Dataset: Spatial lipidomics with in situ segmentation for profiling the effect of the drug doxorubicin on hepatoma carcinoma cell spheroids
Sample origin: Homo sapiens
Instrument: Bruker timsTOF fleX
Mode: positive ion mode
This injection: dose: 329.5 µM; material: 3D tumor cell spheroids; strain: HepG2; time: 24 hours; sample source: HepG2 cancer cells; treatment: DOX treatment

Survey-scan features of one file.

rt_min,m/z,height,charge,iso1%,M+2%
4.88,758.559,8.4e3,1,47,-
4.88,761.578,5.6e3,1,28,-
4.89,273.035,7.9e3,1,22,-
4.90,184.070,1.7e4,-,-,-
4.90,273.035,1.2e4,1,18,3
4.92,273.035,1.8e4,1,17,-
4.92,732.544,8.4e3,1,45,-
4.92,361.967,6.4e3,1,38,-
4.92,758.560,5.8e3,1,48,-
4.93,395.111,6.2e3,1,13,-
4.93,261.084,4.4e3,1,11,-
4.94,361.967,8.2e3,-,-,-
4.94,395.111,5.2e3,-,-,-
4.94,457.014,4.8e3,-,-,-
4.95,527.152,4.6e3,1,21,5
4.98,361.967,8.5e3,1,40,8
4.98,433.233,4.8e3,1,36,-
4.98,274.039,5.5e3,1,12,-
4.98,457.014,5.0e3,-,-,-
4.99,395.111,5.1e3,1,18,3
5.01,273.035,1.2e4,1,18,-
5.02,273.036,9.2e3,1,18,-
5.03,786.591,1.1e4,1,49,-
5.03,782.557,8.2e3,1,45,-
5.03,808.573,5.5e3,-,-,-
5.04,184.070,2.2e4,1,6,-
5.04,760.575,1.6e4,1,45,11
5.04,732.544,1.2e4,1,45,-
5.04,758.560,7.9e3,1,54,-
5.06,366.104,2.6e4,1,21,-
5.06,395.111,5.7e3,-,-,-
5.07,361.967,4.8e3,-,-,-
5.07,184.070,2.4e4,1,7,-
5.07,361.967,9.5e3,1,35,6
5.09,395.111,6.3e3,1,16,3
5.09,527.151,4.9e3,1,21,6
5.11,732.544,1.4e4,1,43,27
5.11,786.590,1.1e4,1,48,-
5.11,344.965,4.3e3,-,-,-
5.11,760.575,1.7e4,1,45,14
5.11,758.560,8.6e3,-,-,-
5.11,782.558,6.8e3,1,54,-
5.12,395.111,5.4e3,1,17,-
5.15,273.036,1.1e4,1,16,-
5.15,361.967,5.5e3,1,39,-
5.16,808.573,5.8e3,-,-,-
5.16,786.591,1.1e4,1,49,19
5.16,732.544,1.1e4,-,-,-
5.16,758.559,8.2e3,1,48,-
5.16,754.526,4.8e3,-,-,-
5.19,273.036,1.3e4,-,-,-
5.19,395.111,7.5e3,1,15,-
5.19,261.084,4.3e3,1,10,-
5.20,527.152,4.6e3,-,-,-
5.21,273.035,2.5e4,1,18,-
5.21,361.967,8.7e3,1,36,-
5.23,527.151,6.3e3,1,18,-
5.23,273.035,2.1e4,1,20,-
5.24,395.111,6.8e3,1,14,-
5.24,382.820,1.5e4,-,-,-
5.24,496.715,1.2e4,-,-,-
5.24,381.813,8.2e3,-,-,-
5.24,457.014,5.8e3,1,13,-
5.25,184.070,2.2e4,1,7,-
5.25,273.035,2.2e4,1,16,2
5.26,395.111,5.4e3,-,-,-
5.27,760.575,1.8e4,1,43,12
5.27,732.544,1.4e4,1,46,-
5.27,786.590,1.2e4,1,52,19
5.27,758.559,9.2e3,1,54,-
5.27,782.557,9.5e3,1,38,-
5.27,808.572,6.6e3,1,46,-
5.27,780.542,5.0e3,-,-,-
5.28,457.014,4.8e3,-,-,-
5.28,273.035,1.4e4,1,17,-
5.28,758.560,1.1e4,1,43,-
5.28,361.967,4.9e3,-,-,-
5.28,780.542,4.4e3,1,53,-
5.28,754.526,5.5e3,-,-,-
5.28,732.544,1.3e4,-,-,-
5.29,786.590,1.4e4,1,48,-
5.30,395.111,5.4e3,-,-,-
5.33,361.967,4.4e3,1,39,-
5.33,395.111,7.2e3,1,14,-
5.34,273.036,1.8e4,1,16,-
5.34,184.070,1.3e4,1,6,-
5.34,361.968,4.7e3,1,38,-
5.35,732.544,6.6e3,1,43,-
5.35,361.967,6.0e3,-,-,-
5.35,786.590,5.3e3,1,52,25
5.35,273.035,2.0e4,1,19,-
5.35,184.070,1.9e4,1,5,-
5.35,760.575,8.8e3,1,53,-
5.35,758.560,4.7e3,-,-,-
5.36,527.152,4.8e3,1,18,-
5.37,382.820,6.6e3,-,-,-
5.37,395.111,6.2e3,1,16,6
5.38,361.967,4.3e3,-,-,-
5.38,457.013,5.3e3,-,-,-
5.38,273.035,1.4e4,-,-,-
5.38,732.544,7.3e3,1,42,-
5.38,758.560,4.5e3,1,50,-
5.39,184.070,1.6e4,1,7,2
5.39,760.575,9.7e3,1,46,14
5.40,273.035,1.1e4,1,17,-
5.40,758.560,8.2e3,1,45,-
5.41,754.526,6.8e3,-,-,-
5.42,273.035,1.0e4,1,18,-
5.42,732.544,1.4e4,-,-,-
5.42,786.590,1.2e4,1,52,23
5.42,758.559,1.1e4,1,44,-
5.42,761.578,7.4e3,-,-,-
5.42,361.967,4.6e3,1,31,-
5.42,808.572,7.1e3,1,44,28
5.42,733.547,6.1e3,1,43,-
5.42,760.575,1.5e4,-,-,-
5.42,782.557,7.7e3,1,46,-
5.42,780.541,5.2e3,1,49,-
5.43,273.035,8.5e3,1,18,-
5.43,395.111,5.9e3,1,14,-
5.44,457.013,4.8e3,-,-,-
5.47,395.111,5.8e3,1,16,-
5.47,527.152,4.5e3,1,21,6
5.48,273.035,1.9e4,1,16,-
5.48,361.967,4.4e3,1,36,8
5.49,184.070,2.3e4,1,7,-
5.49,273.035,1.5e4,1,19,-
5.49,760.574,9.4e3,1,43,13
5.49,732.544,7.3e3,1,52,-
5.49,361.967,6.4e3,1,32,-
5.49,786.590,5.6e3,1,48,29
5.49,758.560,4.8e3,1,43,-
5.51,395.111,7.2e3,-,-,-
5.51,527.152,5.4e3,-,-,-
5.51,203.050,4.4e3,-,-,-
5.51,457.013,5.5e3,-,-,-
5.52,273.035,1.2e4,1,17,-
5.54,395.111,6.7e3,1,19,6
5.54,273.036,1.0e4,1,16,-
5.57,457.013,4.6e3,-,-,-
5.57,395.111,6.3e3,-,-,-
5.58,273.035,1.5e4,1,15,-
5.58,381.074,1.6e4,1,12,7
5.58,203.049,8.4e3,-,-,-
5.58,732.544,1.6e4,1,41,23
5.58,786.590,1.2e4,1,45,22
5.58,758.559,1.1e4,1,48,-
5.58,782.557,1.1e4,1,45,-
5.58,761.578,8.5e3,1,26,-
5.58,808.572,7.0e3,1,51,-
5.58,754.526,6.0e3,1,47,-
5.58,706.529,5.4e3,1,45,10
5.58,780.541,5.0e3,1,45,-
5.59,760.575,1.8e4,-,-,-
5.61,395.111,6.4e3,1,15,4
5.62,184.070,1.8e4,-,-,-
5.62,273.035,1.7e4,1,17,-
5.62,760.574,8.0e3,1,44,-
5.62,786.590,5.6e3,-,-,-
5.62,732.544,5.5e3,1,51,-
5.62,361.967,5.3e3,-,-,-
5.62,758.559,4.5e3,-,-,-
5.62,184.070,2.6e4,1,6,-
5.62,760.575,1.3e4,1,42,11
5.62,361.967,1.1e4,1,36,6
5.62,732.544,9.1e3,1,46,-
5.62,786.591,7.5e3,1,50,27
5.62,758.560,6.5e3,1,47,-
5.62,433.233,5.0e3,1,36,-
5.64,527.151,4.5e3,1,22,-
5.65,382.820,2.3e4,1,7,-
5.65,381.813,1.3e4,-,-,-
5.65,495.707,1.0e4,-,-,-
5.65,457.013,8.7e3,1,12,-
5.65,246.806,5.3e3,-,-,-
5.65,395.111,5.3e3,1,13,6
5.68,366.104,1.7e4,-,-,-
5.68,395.111,6.4e3,-,-,-
5.69,754.526,6.0e3,1,42,-
5.69,273.035,8.7e3,1,17,-
5.70,759.563,4.9e3,-,-,-
5.71,273.035,1.2e4,1,15,-
5.72,496.715,2.2e4,-,-,-
5.72,382.820,1.5e4,-,-,-
5.72,457.014,8.4e3,-,-,-
5.72,381.813,8.4e3,-,-,-
5.72,203.049,8.2e3,-,-,-
5.72,495.708,6.8e3,-,-,-
5.72,246.806,5.6e3,-,-,-
5.72,381.074,2.3e4,1,13,8
5.72,395.111,1.0e4,1,15,4
5.73,760.575,2.2e4,1,44,12
5.73,732.544,1.7e4,1,43,25
5.73,786.590,1.5e4,1,48,20
5.73,758.559,1.3e4,1,45,-
5.73,782.557,8.5e3,1,47,-
5.73,808.573,6.1e3,1,45,-
5.73,706.528,5.2e3,1,44,14
5.73,273.035,1.3e4,1,15,-
5.74,760.575,1.0e4,-,-,-
